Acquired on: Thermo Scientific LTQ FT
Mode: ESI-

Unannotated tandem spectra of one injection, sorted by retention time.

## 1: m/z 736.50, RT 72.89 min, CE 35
{"data": [[277.22,0.98],[278.21,0.16],[279.18,1.00],[280.27,0.14],[457.50,0.02],[458.25,0.02],[474.25,0.04],[476.20,0.28],[477.49,0.02],[598.86,0.05],[668.10,0.11],[689.51,0.03],[701.92,0.03]]}

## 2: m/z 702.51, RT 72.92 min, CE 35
{"data": [[255.23,0.25],[256.26,0.04],[267.14,1.00],[268.26,0.13],[447.29,0.03],[452.20,0.16],[453.26,0.03],[464.02,0.04],[683.56,0.04],[684.46,0.03],[685.53,0.02],[686.46,0.03]]}

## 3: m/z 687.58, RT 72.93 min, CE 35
{"data": [[641.54,1.00],[642.58,0.27]]}

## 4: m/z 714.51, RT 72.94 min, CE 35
{"data": [[255.14,0.31],[256.23,0.04],[277.31,0.07],[279.17,1.00],[280.16,0.18],[452.24,0.20],[453.28,0.03],[461.20,0.02],[476.15,0.02],[532.44,0.05],[533.67,0.03],[534.36,0.10],[549.45,0.02],[552.56,0.02],[646.13,0.02],[667.30,0.04],[668.47,0.02],[671.06,0.04]]}

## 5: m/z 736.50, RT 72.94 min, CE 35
{"data": [[277.15,1.00],[278.23,0.11],[279.26,0.69],[280.38,0.07],[456.07,0.02],[458.34,0.03],[474.13,0.13],[476.21,0.17],[477.35,0.03],[600.54,0.03],[668.08,0.09],[669.26,0.02],[689.64,0.04],[690.45,0.06]]}

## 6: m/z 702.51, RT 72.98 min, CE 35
{"data": [[255.17,0.26],[256.19,0.03],[267.18,1.00],[268.20,0.14],[447.11,0.03],[452.23,0.15],[453.30,0.03],[464.33,0.03],[683.75,0.04],[685.52,0.03],[686.58,0.03]]}

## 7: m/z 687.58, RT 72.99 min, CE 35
{"data": [[641.52,1.00],[642.53,0.34]]}

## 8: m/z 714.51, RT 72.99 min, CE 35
{"data": [[255.20,0.34],[277.12,0.07],[279.15,1.00],[280.18,0.19],[452.23,0.13],[453.35,0.02],[458.31,0.02],[532.38,0.03],[533.38,0.04],[534.29,0.09],[671.43,0.03],[699.68,0.04]]}

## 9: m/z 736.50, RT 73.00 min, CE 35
{"data": [[277.15,1.00],[278.19,0.09],[279.17,0.87],[280.24,0.09],[464.91,0.02],[474.13,0.07],[476.15,0.22],[477.40,0.02],[598.42,0.05],[667.75,0.02],[668.37,0.02],[669.29,0.04]]}

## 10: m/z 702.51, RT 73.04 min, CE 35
{"data": [[255.23,0.34],[256.25,0.06],[267.21,1.00],[268.19,0.16],[434.27,0.02],[446.26,0.02],[447.33,0.03],[448.24,0.03],[452.27,0.17],[453.21,0.04],[683.40,0.07],[684.68,0.04],[685.54,0.05],[686.46,0.03]]}

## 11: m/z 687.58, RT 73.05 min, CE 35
{"data": [[641.49,1.00],[642.55,0.37]]}

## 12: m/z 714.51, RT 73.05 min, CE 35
{"data": [[255.21,0.36],[256.19,0.06],[277.24,0.12],[279.11,1.00],[280.23,0.16],[452.19,0.20],[453.18,0.02],[459.16,0.04],[476.28,0.05],[532.30,0.03],[534.40,0.09],[667.08,0.03],[668.56,0.02],[699.50,0.03]]}

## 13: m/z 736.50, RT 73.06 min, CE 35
{"data": [[275.20,0.04],[277.15,0.99],[278.21,0.17],[279.24,1.00],[280.20,0.21],[456.16,0.03],[458.45,0.06],[474.24,0.14],[476.23,0.26],[477.30,0.07],[598.80,0.03],[613.57,0.03],[666.39,0.03],[667.72,0.13],[668.34,0.12],[669.09,0.06],[690.20,0.07],[717.28,0.03]]}

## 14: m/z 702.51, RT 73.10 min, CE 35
{"data": [[255.20,0.29],[256.29,0.04],[267.17,1.00],[268.22,0.19],[447.21,0.05],[452.20,0.21],[683.52,0.04],[684.40,0.03],[685.37,0.04],[686.57,0.05],[687.38,0.02]]}

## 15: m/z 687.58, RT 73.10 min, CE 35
{"data": [[641.49,1.00],[642.47,0.34]]}

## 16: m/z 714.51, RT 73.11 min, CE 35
{"data": [[255.30,0.30],[256.24,0.05],[277.24,0.04],[279.18,1.00],[280.20,0.15],[452.22,0.15],[453.25,0.03],[534.54,0.04],[552.34,0.04],[668.08,0.04],[669.22,0.03]]}

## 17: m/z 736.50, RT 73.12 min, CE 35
{"data": [[259.14,0.02],[277.26,1.00],[278.39,0.10],[279.22,0.64],[280.21,0.11],[474.11,0.07],[475.24,0.06],[476.08,0.16],[477.15,0.03],[479.13,0.02],[666.45,0.03],[668.08,0.17],[690.29,0.03],[691.23,0.06],[713.53,0.02]]}

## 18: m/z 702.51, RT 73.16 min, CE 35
{"data": [[255.26,0.28],[256.29,0.03],[267.18,1.00],[268.21,0.16],[447.18,0.03],[452.18,0.14],[453.25,0.03],[464.16,0.03],[683.57,0.05],[684.63,0.03],[685.55,0.06],[686.60,0.03]]}

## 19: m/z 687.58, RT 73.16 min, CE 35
{"data": [[641.47,1.00],[642.55,0.28]]}

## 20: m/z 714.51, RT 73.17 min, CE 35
{"data": [[255.26,0.28],[256.22,0.03],[277.18,0.06],[279.15,1.00],[280.24,0.17],[434.18,0.02],[452.16,0.15],[453.19,0.05],[475.93,0.03],[532.40,0.02],[534.45,0.04],[552.46,0.04],[668.87,0.03],[671.28,0.03]]}

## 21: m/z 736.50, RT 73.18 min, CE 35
{"data": [[275.29,0.04],[277.11,1.00],[278.23,0.19],[279.18,0.90],[280.14,0.15],[409.18,0.02],[457.97,0.03],[474.06,0.08],[476.14,0.23],[477.19,0.03],[598.69,0.02],[620.33,0.02],[653.39,0.02],[668.17,0.11],[669.34,0.03],[690.07,0.07]]}

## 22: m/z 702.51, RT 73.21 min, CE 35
{"data": [[255.16,0.26],[256.30,0.04],[267.17,1.00],[268.20,0.12],[447.24,0.02],[448.38,0.02],[452.13,0.12],[453.21,0.03],[683.45,0.02],[684.43,0.04],[685.46,0.04],[686.32,0.03],[702.60,0.02]]}

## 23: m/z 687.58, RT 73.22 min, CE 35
{"data": [[641.50,1.00],[642.50,0.27]]}

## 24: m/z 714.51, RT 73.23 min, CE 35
{"data": [[255.15,0.20],[256.24,0.05],[276.63,0.02],[277.28,0.06],[279.28,1.00],[280.31,0.13],[452.21,0.18],[453.32,0.04],[534.33,0.07],[552.73,0.02],[699.58,0.04]]}

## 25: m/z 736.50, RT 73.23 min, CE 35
{"data": [[277.19,1.00],[278.41,0.21],[279.15,0.74],[280.22,0.10],[391.26,0.02],[456.12,0.05],[458.06,0.07],[474.28,0.04],[475.10,0.04],[476.29,0.19],[477.27,0.10],[479.66,0.03],[666.30,0.02],[668.07,0.20],[688.36,0.03]]}

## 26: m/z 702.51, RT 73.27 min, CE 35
{"data": [[255.22,0.29],[256.17,0.04],[267.21,1.00],[268.25,0.18],[447.33,0.02],[452.20,0.19],[453.28,0.03],[683.51,0.07],[684.55,0.03],[685.68,0.04]]}

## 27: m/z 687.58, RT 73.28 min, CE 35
{"data": [[641.56,1.00],[642.60,0.29]]}

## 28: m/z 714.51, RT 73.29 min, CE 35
{"data": [[255.23,0.28],[256.29,0.03],[277.24,0.08],[279.13,1.00],[280.21,0.16],[434.19,0.03],[452.12,0.15],[453.19,0.06],[458.26,0.03],[459.32,0.03],[534.43,0.02],[552.55,0.04],[667.65,0.03],[671.17,0.03],[699.52,0.06]]}

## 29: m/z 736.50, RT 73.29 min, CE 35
{"data": [[255.38,0.03],[277.18,1.00],[278.12,0.11],[279.17,0.66],[280.30,0.14],[391.16,0.02],[456.60,0.02],[458.35,0.02],[474.25,0.06],[476.12,0.25],[477.15,0.04],[600.00,0.03],[666.78,0.02],[668.09,0.15],[674.77,0.03],[676.38,0.02],[688.06,0.03],[689.77,0.03]]}

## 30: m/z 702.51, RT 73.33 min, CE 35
{"data": [[255.19,0.30],[256.17,0.03],[267.19,1.00],[268.21,0.16],[447.19,0.04],[452.14,0.19],[683.44,0.06],[684.53,0.04],[685.45,0.05],[686.51,0.03]]}

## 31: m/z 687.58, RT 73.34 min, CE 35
{"data": [[641.54,1.00],[642.66,0.26]]}

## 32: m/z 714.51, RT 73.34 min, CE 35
{"data": [[255.28,0.39],[256.31,0.03],[277.17,0.10],[278.16,0.05],[279.21,1.00],[280.29,0.18],[452.34,0.26],[459.08,0.03],[534.57,0.08],[551.19,0.02],[552.54,0.05],[668.38,0.03],[698.85,0.03]]}

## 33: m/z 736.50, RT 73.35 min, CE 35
{"data": [[277.27,0.89],[278.15,0.18],[279.19,1.00],[280.20,0.13],[456.05,0.03],[474.33,0.14],[476.30,0.24],[477.13,0.06],[498.42,0.03],[549.62,0.02],[600.70,0.02],[668.03,0.16],[668.99,0.05],[689.57,0.03],[690.21,0.03]]}

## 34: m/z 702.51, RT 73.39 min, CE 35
{"data": [[255.15,0.32],[256.06,0.05],[267.20,1.00],[268.28,0.17],[447.36,0.02],[452.22,0.16],[453.38,0.02],[683.58,0.07],[684.64,0.03],[685.58,0.04],[686.54,0.02]]}

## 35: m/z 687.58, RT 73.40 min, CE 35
{"data": [[641.44,1.00],[642.45,0.32]]}

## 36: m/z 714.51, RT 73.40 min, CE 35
{"data": [[225.15,0.02],[255.22,0.32],[256.27,0.04],[277.15,0.09],[279.22,1.00],[280.30,0.19],[434.42,0.03],[452.11,0.22],[453.25,0.04],[458.43,0.03],[476.29,0.04],[532.33,0.02],[534.39,0.04],[535.36,0.02],[552.45,0.03],[699.56,0.02]]}

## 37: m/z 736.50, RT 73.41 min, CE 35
{"data": [[277.14,1.00],[278.17,0.20],[279.13,0.87],[280.23,0.12],[456.28,0.03],[458.00,0.03],[474.25,0.06],[475.18,0.09],[476.18,0.23],[477.08,0.04],[598.94,0.04],[668.11,0.08],[668.98,0.02],[669.70,0.02]]}

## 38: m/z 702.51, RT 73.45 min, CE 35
{"data": [[255.20,0.26],[256.15,0.03],[267.11,1.00],[268.15,0.14],[447.09,0.02],[448.01,0.02],[452.23,0.16],[634.36,0.02],[683.46,0.05],[684.55,0.04],[685.56,0.04],[702.56,0.02]]}

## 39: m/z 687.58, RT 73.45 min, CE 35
{"data": [[641.48,1.00],[642.53,0.25]]}

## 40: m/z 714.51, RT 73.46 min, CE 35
{"data": [[255.30,0.32],[277.16,0.06],[279.27,1.00],[280.22,0.12],[452.23,0.14],[453.26,0.04],[459.12,0.03],[532.33,0.03],[534.56,0.06],[535.39,0.03],[552.38,0.02],[667.26,0.02],[669.76,0.02]]}

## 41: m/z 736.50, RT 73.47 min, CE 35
{"data": [[277.25,1.00],[278.26,0.05],[279.31,0.90],[280.25,0.16],[458.18,0.06],[474.06,0.11],[476.25,0.23],[477.31,0.03],[598.43,0.03],[635.27,0.02],[664.59,0.03],[668.05,0.22],[669.27,0.03],[674.05,0.02],[690.71,0.06],[693.32,0.02],[718.25,0.02],[722.06,0.03]]}

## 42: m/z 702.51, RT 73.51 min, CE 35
{"data": [[255.24,0.29],[256.26,0.04],[267.18,1.00],[268.29,0.15],[447.29,0.03],[448.34,0.03],[452.15,0.18],[634.29,0.03],[683.38,0.05],[684.37,0.02],[685.44,0.06],[686.42,0.02]]}

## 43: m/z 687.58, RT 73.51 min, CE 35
{"data": [[641.52,1.00],[642.52,0.31]]}

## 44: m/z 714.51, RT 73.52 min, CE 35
{"data": [[255.13,0.32],[256.28,0.06],[277.34,0.06],[279.17,1.00],[280.15,0.19],[452.12,0.20],[453.35,0.02],[459.07,0.02],[534.25,0.06],[552.55,0.05],[668.08,0.02]]}

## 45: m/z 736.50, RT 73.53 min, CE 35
{"data": [[277.13,1.00],[278.47,0.32],[279.32,0.82],[280.30,0.12],[391.39,0.03],[458.30,0.03],[474.29,0.09],[476.27,0.25],[610.65,0.02],[667.50,0.05],[668.49,0.09],[689.74,0.03]]}

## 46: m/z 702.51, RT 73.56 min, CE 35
{"data": [[255.15,0.27],[256.22,0.04],[267.12,1.00],[268.18,0.12],[446.21,0.03],[452.20,0.17],[464.25,0.02],[634.13,0.02],[683.46,0.03],[684.50,0.04],[685.37,0.05],[686.34,0.02],[702.43,0.03]]}

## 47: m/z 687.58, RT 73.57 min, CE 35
{"data": [[641.51,1.00],[642.49,0.33]]}

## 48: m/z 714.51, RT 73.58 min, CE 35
{"data": [[255.28,0.37],[256.32,0.06],[277.28,0.07],[279.17,1.00],[280.16,0.16],[452.22,0.19],[453.28,0.04],[476.26,0.03],[532.48,0.02],[534.27,0.07],[552.34,0.03],[667.15,0.02],[668.17,0.03]]}

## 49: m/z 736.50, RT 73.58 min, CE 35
{"data": [[277.28,0.91],[278.22,0.14],[279.27,1.00],[280.34,0.12],[388.04,0.02],[456.16,0.04],[474.11,0.17],[476.25,0.24],[477.18,0.03],[479.36,0.04],[498.57,0.03],[598.38,0.03],[605.33,0.02],[658.17,0.02],[666.54,0.03],[668.02,0.15],[669.11,0.10],[689.28,0.03]]}

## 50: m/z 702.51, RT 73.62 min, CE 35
{"data": [[255.25,0.30],[256.26,0.05],[267.22,1.00],[268.15,0.13],[447.13,0.03],[452.17,0.15],[453.20,0.03],[634.34,0.03],[683.68,0.03],[684.64,0.05],[685.52,0.05],[686.57,0.02]]}

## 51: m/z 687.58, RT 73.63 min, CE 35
{"data": [[641.54,1.00],[642.48,0.36]]}

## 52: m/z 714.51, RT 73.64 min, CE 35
{"data": [[255.33,0.26],[256.33,0.06],[271.41,0.03],[277.22,0.09],[279.18,1.00],[280.28,0.16],[452.23,0.22],[534.53,0.04],[645.79,0.03],[668.42,0.02],[669.30,0.03],[699.62,0.04]]}

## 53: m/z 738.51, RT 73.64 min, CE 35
{"data": [[277.24,0.43],[279.17,1.00],[280.18,0.17],[474.14,0.05],[476.16,0.18],[477.05,0.04],[669.45,0.04]]}

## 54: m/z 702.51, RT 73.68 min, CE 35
{"data": [[255.23,0.28],[256.24,0.03],[267.17,1.00],[268.24,0.13],[447.39,0.03],[452.24,0.12],[453.29,0.03],[634.24,0.02],[683.45,0.04],[684.60,0.03],[685.53,0.06],[686.65,0.03]]}

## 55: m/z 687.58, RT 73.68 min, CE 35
{"data": [[641.46,1.00],[642.53,0.28]]}

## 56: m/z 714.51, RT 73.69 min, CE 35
{"data": [[255.19,0.34],[256.30,0.04],[277.23,0.09],[279.24,1.00],[280.27,0.21],[452.30,0.18],[453.28,0.03],[457.99,0.04],[459.28,0.03],[461.34,0.03],[534.46,0.06],[667.38,0.04],[668.77,0.04],[671.39,0.06],[699.59,0.03]]}

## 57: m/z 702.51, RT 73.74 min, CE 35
{"data": [[255.29,0.28],[256.26,0.03],[267.18,1.00],[268.24,0.17],[447.33,0.02],[452.14,0.14],[453.18,0.03],[634.40,0.02],[683.53,0.03],[684.47,0.03],[685.53,0.06],[686.40,0.03]]}

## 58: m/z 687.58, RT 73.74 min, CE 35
{"data": [[641.50,1.00],[642.56,0.27]]}

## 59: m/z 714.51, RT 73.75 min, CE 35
{"data": [[255.19,0.24],[256.35,0.05],[277.24,0.04],[279.17,1.00],[280.31,0.11],[452.15,0.17],[458.11,0.04],[534.14,0.05],[549.02,0.02],[669.10,0.03],[670.72,0.02]]}

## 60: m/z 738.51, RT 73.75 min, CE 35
{"data": [[277.24,0.33],[278.12,0.08],[279.20,1.00],[280.25,0.18],[474.05,0.06],[476.12,0.16],[477.17,0.07],[669.15,0.03]]}
